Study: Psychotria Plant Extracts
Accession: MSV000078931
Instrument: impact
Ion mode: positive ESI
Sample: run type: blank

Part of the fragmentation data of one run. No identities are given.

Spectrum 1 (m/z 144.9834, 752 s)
103.046	6
103.955	27
121.968	100
123.959	34
124.138	26
131.062	65
132.071	28

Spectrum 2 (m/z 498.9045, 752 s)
127.110	24
158.962	100
184.888	23
226.950	58
228.953	31
252.877	27
296.031	3
360.176	18
366.104	20
429.199	17
430.338	14
474.110	7
495.569	26

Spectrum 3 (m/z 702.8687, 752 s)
103.897	11
120.937	12
123.116	12
123.939	20
129.987	10
149.014	15
158.965	74
159.009	16
178.964	11
198.987	15
215.902	11
226.041	16
226.951	100
227.960	10
239.017	13
294.940	14
314.310	10
362.922	18
380.252	21
429.319	10
434.070	11
435.290	14
451.229	14
451.267	11
488.264	13
498.893	14
503.184	11
565.114	14
569.451	11
619.510	13
633.469	10
634.506	11
636.417	11
680.455	12
699.531	11
701.227	10

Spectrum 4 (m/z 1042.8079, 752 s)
129.980	19
158.960	27
175.881	19
226.948	100
227.948	15
228.953	15
231.072	14
294.936	16
342.414	23
345.215	21
356.687	18
357.744	17
360.029	18
362.923	50
363.906	13
378.887	19
430.913	59
435.087	16
442.223	17
457.849	19
463.179	20
465.207	21
498.903	19
499.893	18
566.871	17
566.912	19
583.885	17
592.854	19
608.886	18
634.842	22
702.860	16
745.872	22
770.494	16
817.457	16
838.832	17
853.729	17

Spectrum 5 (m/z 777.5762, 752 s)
116.095	11
158.966	39
163.971	14
200.946	9
211.026	11
226.951	16
265.942	10
333.962	15
337.920	10
340.167	9
364.925	9
379.923	11
387.411	8
395.187	15
438.281	10
439.144	11
439.874	10
443.190	12
443.304	10
585.897	10
614.517	10
621.245	10
641.457	18
641.595	11
647.279	11
660.296	12
707.492	9
709.542	14
713.088	12
722.377	15
735.542	11
741.026	10
755.480	14
772.185	10
774.366	12
777.574	100

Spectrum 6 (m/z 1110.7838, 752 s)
158.962	27
170.018	38
213.950	32
221.077	27
225.171	31
225.786	23
226.949	100
268.963	22
293.100	22
294.943	22
354.143	34
360.305	24
400.945	28
430.912	58
432.849	25
446.898	27
465.212	22
498.908	60
500.911	25
519.244	25
537.414	24
540.806	22
540.899	29
566.883	25
567.216	22
575.403	24
593.819	22
605.908	22
635.875	24
641.151	26
789.515	22
865.768	23
888.800	22
981.328	25
999.096	22
1110.781	27

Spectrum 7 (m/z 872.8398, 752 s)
158.967	100
200.954	37
226.951	65
254.148	31
265.966	37
294.939	36
304.970	25
307.317	30
314.233	32
320.847	32
331.863	26
333.962	27
341.093	28
351.138	25
362.926	59
375.139	41
401.950	25
404.908	39
407.355	39
418.896	46
423.184	26
430.903	37
437.190	29
469.100	24
491.947	50
498.387	32
521.159	28
529.315	25
579.885	37
599.580	28
614.433	35
632.858	23
649.463	28
694.749	25
869.603	28
869.681	25

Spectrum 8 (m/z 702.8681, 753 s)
117.090	9
131.900	11
138.922	11
158.966	59
162.997	3
179.001	10
196.971	9
226.903	12
226.950	100
227.963	9
228.954	19
244.846	8
294.944	14
312.303	13
335.826	1
344.239	3
354.881	10
359.886	7
362.922	18
429.266	9
430.305	6
430.904	10
474.882	9
505.226	7
566.866	6
597.254	11
607.085	14
653.721	14
679.132	13
683.095	9
689.906	18
700.396	13

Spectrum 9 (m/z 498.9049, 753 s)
129.967	24
129.989	33
138.039	36
158.965	100
159.964	19
226.955	28
227.170	7
249.984	27
262.933	3
271.817	15
298.915	12
319.203	28
398.200	25
422.386	19
466.815	21
468.299	15
478.284	22
487.341	30

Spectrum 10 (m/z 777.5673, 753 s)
152.109	17
158.962	23
200.955	26
210.125	31
216.936	20
218.919	25
226.952	19
243.779	13
265.961	22
296.936	17
301.049	18
314.191	18
363.922	10
371.164	18
397.291	17
415.226	13
430.920	20
447.911	15
461.186	16
478.175	18
488.880	15
490.007	15
498.903	23
514.823	12
532.264	13
639.454	15
641.472	15
642.473	9
650.367	17
736.288	20
745.601	15
756.882	24
768.943	11
773.708	19
775.569	13
777.566	100

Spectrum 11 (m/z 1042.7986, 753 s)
106.954	17
129.994	16
134.858	17
158.969	41
160.973	18
174.932	17
188.074	22
193.941	18
200.768	16
226.918	21
226.953	100
292.940	20
301.049	19
302.110	19
322.143	16
322.851	18
329.242	18
362.919	81
426.322	17
429.282	23
430.911	62
431.900	19
437.194	25
498.902	31
533.091	16
563.341	16
566.882	26
614.823	19
634.862	17
705.720	17
720.228	19
761.845	18
845.787	16
871.782	16
907.577	19
1040.208	23

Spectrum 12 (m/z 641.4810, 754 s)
121.013	40
137.001	29
137.019	23
138.008	22
139.001	24
145.045	25
153.004	23
155.024	18
158.969	28
171.019	30
226.943	18
229.146	26
252.870	20
254.945	19
255.222	24
265.968	20
283.263	100
284.255	28
284.859	17
286.295	20
294.872	19
296.943	27
311.287	19
362.913	21
367.187	18
391.300	27
392.307	20
420.870	22
445.267	16
586.283	22
606.894	20
612.388	35
637.518	23
639.374	17
639.416	19
639.565	22

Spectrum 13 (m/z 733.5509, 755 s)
107.969	12
140.057	13
158.961	13
160.970	10
184.888	9
197.083	12
197.972	8
216.918	11
226.954	29
242.922	8
243.938	10
261.083	10
329.251	9
356.852	11
362.926	12
368.981	9
392.028	10
399.249	8
427.152	8
452.939	9
457.517	12
467.219	9
477.318	12
484.095	11
505.459	10
561.458	10
565.303	9
596.782	10
611.807	9
663.466	14
663.681	10
667.450	9
687.748	11
731.166	12
731.576	9
733.551	100

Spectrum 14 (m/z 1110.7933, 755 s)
98.974	11
152.177	10
158.959	14
226.948	100
237.831	13
252.909	11
294.926	13
298.911	11
298.973	11
332.814	13
350.203	12
362.922	27
363.935	18
365.922	12
388.858	15
398.955	14
401.934	16
429.022	16
430.908	19
431.933	12
469.204	14
496.917	11
530.869	16
536.759	11
566.891	13
568.910	11
634.847	17
670.472	11
692.857	11
712.823	13
757.188	17
775.180	12
838.803	11
866.794	19
923.796	13
1000.733	16

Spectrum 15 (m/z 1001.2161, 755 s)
132.986	20
158.959	21
172.116	23
221.915	28
226.951	100
242.928	21
252.884	22
255.928	17
259.237	25
268.936	22
320.874	22
321.853	20
336.923	19
362.931	26
363.910	17
371.175	23
388.860	25
394.890	22
397.215	20
439.152	29
454.190	27
500.918	17
524.828	23
585.868	17
592.811	17
598.913	20
612.772	25
631.322	22
640.411	19
665.847	19
702.857	24
719.844	17
730.246	20
750.178	21
821.776	24
959.690	18

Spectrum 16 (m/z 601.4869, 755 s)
128.995	33
154.017	28
158.963	28
164.981	63
178.999	54
180.980	43
181.999	27
182.999	31
184.999	23
194.992	43
195.999	54
196.967	50
196.992	66
197.015	24
198.986	26
210.990	34
213.011	27
214.983	34
225.894	25
226.950	100
227.942	24
228.997	28
248.999	21
249.069	34
266.079	27
268.095	22
269.015	21
280.919	28
294.947	36
415.250	28
568.877	22
598.343	26
598.888	35
598.924	37
599.407	30
601.479	73

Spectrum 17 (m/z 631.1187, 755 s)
139.041	26
150.977	32
158.964	55
197.010	26
203.914	31
226.828	33
226.952	100
230.935	31
256.878	17
288.924	30
290.194	11
291.121	15
292.100	16
294.872	12
295.983	33
308.883	27
322.193	29
327.181	12
329.161	14
362.924	18
369.134	24
371.175	33
388.847	21
400.224	26
418.933	22
428.181	31
430.908	17
494.794	20
524.842	18
556.418	14
598.378	29
607.776	33
627.377	33
627.916	14
628.417	38
628.924	34

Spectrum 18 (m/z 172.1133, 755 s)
105.073	44
108.043	34
117.056	32
128.056	44
129.072	43
132.062	27
144.066	26
144.086	47
145.081	47
156.084	100
157.090	33
158.092	49
159.102	39
160.088	33
168.082	25
170.106	65

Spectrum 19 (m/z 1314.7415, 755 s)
158.966	15
158.975	11
158.983	19
226.951	100
227.960	9
265.955	18
294.932	10
336.923	13
354.885	14
362.923	23
369.203	13
422.128	11
430.907	12
432.931	10
434.369	10
469.915	14
498.904	20
554.903	11
561.198	11
566.799	11
566.899	18
573.148	11
594.358	16
634.847	10
634.893	9
645.902	17
702.865	10
719.854	10
732.803	10
770.816	9
770.855	17
838.825	12
890.813	12
1127.708	10
1142.857	10
1247.304	13

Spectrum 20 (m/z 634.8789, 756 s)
109.113	18
158.964	100
202.934	14
213.962	19
217.073	18
226.949	83
227.876	15
228.011	17
228.949	19
229.010	19
252.880	15
265.984	19
283.265	19
287.039	31
295.932	21
309.166	26
311.294	21
362.904	16
362.929	15
370.052	11
381.301	10
390.359	20
435.232	18
491.126	18
492.344	20
557.916	17
598.377	24
598.898	19
617.456	14
631.466	17
632.447	13
632.861	17

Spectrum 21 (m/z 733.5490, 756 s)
158.914	36
158.965	26
160.973	29
177.142	24
194.160	54
226.950	67
233.079	27
235.171	30
320.854	34
329.252	35
353.843	33
354.843	26
362.918	82
366.016	31
393.298	32
394.238	27
394.301	34
395.104	24
399.216	37
404.916	30
412.318	26
430.920	32
481.178	30
498.924	24
502.875	30
545.463	28
581.285	34
674.766	23
675.603	31
675.924	36
702.967	30
711.818	24
730.471	31
731.090	25
731.487	24
733.545	100

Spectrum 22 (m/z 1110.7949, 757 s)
133.027	15
138.130	24
158.961	17
216.923	18
226.951	100
228.952	13
242.925	16
243.937	19
258.904	16
265.962	24
266.965	15
287.940	20
294.919	16
362.919	36
364.939	16
411.188	15
430.916	62
431.924	17
437.177	22
465.241	19
498.897	22
499.271	17
499.910	23
524.427	13
566.880	30
567.932	20
583.841	16
634.887	14
700.790	13
700.906	16
702.868	33
709.213	24
770.874	16
1066.054	13
1099.684	13
1109.255	18

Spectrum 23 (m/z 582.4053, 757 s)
116.056	52
128.956	70
129.989	39
158.958	54
176.042	25
184.848	41
184.894	35
225.012	29
226.945	100
228.955	52
239.959	23
243.948	79
283.265	41
311.129	19
387.235	43
405.340	46
448.114	21
453.125	35
506.322	35
562.065	40
579.387	49
579.473	25
579.511	50
579.545	68
580.331	51

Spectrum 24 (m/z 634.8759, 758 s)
147.145	14
156.988	13
158.963	89
161.013	16
161.185	15
176.851	18
179.977	14
181.789	5
191.914	17
221.175	13
226.949	100
227.963	13
228.962	17
283.262	15
294.943	8
299.848	17
430.928	17
433.088	8
442.859	21
474.960	15
481.292	15
535.077	9
542.868	9
565.094	10
566.278	7
585.506	13
598.392	11
611.339	17
616.880	2
631.401	15
632.117	12
632.352	17
632.562	10
633.118	13

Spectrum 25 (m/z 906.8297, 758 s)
122.878	15
158.965	20
165.079	18
184.888	14
200.946	16
216.927	14
221.942	23
226.949	100
227.957	38
228.960	18
242.928	15
294.943	18
296.939	17
329.244	16
330.983	14
357.334	14
362.924	51
363.916	17
397.243	14
404.928	15
430.910	50
481.217	17
498.914	18
498.951	20
506.197	15
520.982	14
566.870	16
617.219	16
619.139	17
634.848	15
754.818	17
774.598	18
835.566	16
838.128	14
904.030	15
905.042	20

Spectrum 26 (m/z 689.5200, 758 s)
129.989	15
158.968	12
173.828	8
174.934	9
195.989	11
216.912	7
226.951	12
230.926	11
269.168	8
280.892	10
280.999	10
298.908	8
298.932	12
310.304	8
340.130	9
358.147	8
362.912	8
400.905	7
415.254	9
425.336	7
438.181	9
460.185	7
471.876	7
505.365	8
553.295	9
561.467	8
598.411	11
610.925	7
612.766	10
633.939	11
664.568	10
685.880	11
686.450	10
687.148	12
687.977	8
689.518	100

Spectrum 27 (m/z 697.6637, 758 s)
157.884	32
158.966	100
168.818	29
175.097	35
200.957	45
226.876	24
226.955	85
233.130	36
265.971	24
289.909	34
294.882	37
311.295	46
312.301	77
313.217	28
313.302	34
327.141	35
329.702	23
357.127	40
360.089	36
360.328	54
360.864	53
362.920	44
365.145	34
375.235	33
386.910	35
429.281	27
488.857	29
502.862	34
510.420	28
587.550	28
613.323	28
655.370	41
661.493	22
662.461	40
694.408	32
695.526	33

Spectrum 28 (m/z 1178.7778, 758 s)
158.969	25
200.086	22
226.954	100
242.910	22
294.939	31
299.035	35
325.327	29
330.777	33
362.928	75
375.953	27
418.940	25
426.872	33
430.911	23
430.970	22
437.194	25
469.937	29
498.901	41
541.121	25
556.869	30
559.177	33
566.881	32
567.870	26
567.908	36
624.807	33
634.794	23
634.827	30
634.888	36
637.874	22
702.855	43
702.892	30
835.779	25
838.866	26
846.747	28
955.390	25
1073.019	38
1115.842	29

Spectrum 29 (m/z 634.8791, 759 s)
122.034	17
158.965	100
185.899	16
224.282	20
225.105	14
226.950	37
227.950	21
229.960	13
231.935	19
296.148	18
319.135	16
323.180	13
344.815	15
366.905	10
377.274	12
430.206	4
444.906	7
449.536	8
452.935	7
497.841	15
499.338	19
565.360	10
569.333	11
580.293	8
589.506	9
598.363	16
599.396	15
632.583	13
633.093	12

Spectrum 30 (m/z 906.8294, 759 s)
128.952	8
129.987	8
154.017	8
158.962	13
161.016	10
181.883	8
189.164	8
191.953	8
206.837	8
226.855	10
226.951	100
267.125	7
282.884	7
294.942	13
304.964	8
320.855	9
336.908	10
360.320	12
361.855	8
362.931	22
388.670	9
430.917	29
432.873	9
506.175	10
566.860	9
566.894	8
567.899	9
600.819	8
682.372	7
702.488	8
702.839	13
704.494	10
722.495	9
826.851	7
873.554	8
902.524	8

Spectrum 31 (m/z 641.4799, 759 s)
96.943	16
116.020	22
121.018	20
137.009	20
139.021	29
153.008	21
155.021	31
164.990	27
172.960	19
226.952	34
236.978	19
255.235	23
269.959	24
278.778	18
283.263	100
285.269	15
297.283	21
301.204	17
311.280	17
315.218	29
372.292	19
391.315	18
403.232	15
427.856	16
438.169	16
473.209	17
525.887	15
568.359	20
576.407	17
578.592	15
599.206	17
601.498	19
633.905	19
638.398	22
639.403	20
641.485	21

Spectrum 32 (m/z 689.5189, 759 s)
110.854	16
129.992	21
158.962	17
210.021	16
211.029	18
225.105	13
226.952	23
266.963	13
268.976	24
284.906	12
297.142	16
306.310	15
329.255	25
332.716	24
333.948	13
336.923	20
352.333	25
362.927	19
382.297	16
404.896	15
417.187	18
443.287	20
518.297	28
527.321	22
554.369	16
571.438	17
615.282	19
645.361	21
657.859	14
658.446	17
685.386	22
686.432	25
686.475	19
686.921	18
687.466	20
689.514	100

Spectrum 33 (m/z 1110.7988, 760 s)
109.016	14
121.067	14
132.965	14
158.959	13
221.101	20
226.953	100
227.954	14
230.936	14
242.925	14
266.950	15
292.940	17
294.945	16
295.049	13
324.886	15
362.929	53
388.855	16
402.673	15
404.920	11
430.911	26
431.929	13
465.208	15
498.899	11
567.880	14
584.380	14
609.785	12
618.253	12
636.815	13
667.857	14
675.563	16
702.863	16
708.806	12
728.762	17
838.826	11
974.793	14
1054.119	13
1082.573	13

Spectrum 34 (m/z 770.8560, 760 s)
129.985	11
130.864	8
140.939	6
158.803	10
158.962	42
159.965	11
171.154	11
180.974	11
184.131	7
185.113	9
187.234	6
198.959	8
223.755	7
226.915	8
226.952	100
228.955	12
231.932	7
252.884	6
294.935	8
303.145	11
305.983	6
318.137	6
320.862	7
362.916	7
363.928	12
376.216	7
392.876	6
430.911	9
435.868	6
474.262	8
562.845	7
564.352	7
727.463	6
736.984	10
767.520	7
768.523	8

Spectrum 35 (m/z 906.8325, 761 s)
143.095	12
148.032	12
158.969	17
174.934	10
216.921	14
226.953	100
228.950	10
265.946	10
294.939	14
294.946	9
321.861	10
344.188	11
359.037	13
361.734	9
362.926	34
418.925	13
421.123	9
427.856	10
430.905	12
431.909	14
502.889	14
511.874	14
537.422	12
539.387	10
560.529	10
567.843	12
592.811	13
634.867	12
707.535	10
770.881	9
828.701	9
862.089	9
874.016	9
884.072	9
886.962	10
904.732	11

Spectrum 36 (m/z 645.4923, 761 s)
121.015	17
129.988	13
134.999	18
137.007	13
138.978	14
138.999	13
153.003	12
171.008	14
216.921	11
218.919	12
226.924	10
237.000	14
237.960	13
239.963	13
265.975	14
282.071	14
284.268	12
291.889	10
333.207	14
351.052	13
353.840	14
391.310	12
408.316	11
483.373	13
487.781	12
601.478	22
641.958	13
642.475	11
642.519	13
642.578	19
642.906	11
643.492	17
643.537	10
643.577	13
643.654	10
645.494	100

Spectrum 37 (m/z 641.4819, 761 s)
121.015	59
122.014	64
134.987	47
138.018	47
140.868	53
141.150	55
158.964	100
171.008	49
189.074	59
197.975	66
210.983	40
216.930	44
217.103	55
226.945	39
226.966	47
246.997	47
270.987	45
283.271	78
284.265	36
286.848	46
312.289	46
337.230	44
347.040	39
357.153	54
383.875	37
410.890	45
444.105	45
448.064	39
568.398	39
586.543	44
596.291	53
601.491	40
604.944	38
605.394	54
629.588	39
638.383	43

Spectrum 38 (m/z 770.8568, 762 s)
112.052	7
127.047	11
129.998	9
131.074	9
158.962	57
165.981	8
200.955	9
204.927	8
222.776	12
224.058	8
226.952	100
227.936	7
238.959	9
239.008	8
254.910	8
280.775	7
294.929	8
294.955	11
297.986	8
313.267	8
362.922	50
371.175	8
406.303	7
420.160	8
430.920	18
432.836	7
443.907	8
456.862	8
460.771	10
566.874	9
568.160	8
631.537	8
681.671	7
723.421	7
746.177	9
766.472	8

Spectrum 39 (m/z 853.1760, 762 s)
129.987	29
137.117	38
156.985	24
158.965	48
159.962	27
208.076	29
226.950	100
243.950	29
294.943	21
303.159	25
306.896	29
309.870	27
310.915	33
320.872	22
362.926	23
379.923	28
412.153	30
420.890	39
430.910	24
436.882	27
442.864	31
443.928	24
466.234	27
566.885	23
583.020	25
641.262	23
648.515	25
651.423	29
717.704	27
719.331	27
752.704	23
807.986	29
809.436	25
810.008	27
835.682	25
851.509	23

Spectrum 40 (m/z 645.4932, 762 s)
120.964	15
121.015	21
122.988	20
123.015	21
138.007	17
153.006	15
154.007	15
155.002	15
158.961	19
160.973	15
171.011	12
179.180	22
199.004	14
226.947	19
239.960	19
280.159	21
300.907	13
320.854	20
355.294	18
372.154	21
389.294	12
391.327	17
393.314	14
402.836	15
456.836	14
557.390	16
580.346	11
601.336	16
621.012	23
636.137	35
642.407	15
642.463	24
643.455	15
643.512	21
643.573	13
645.486	100
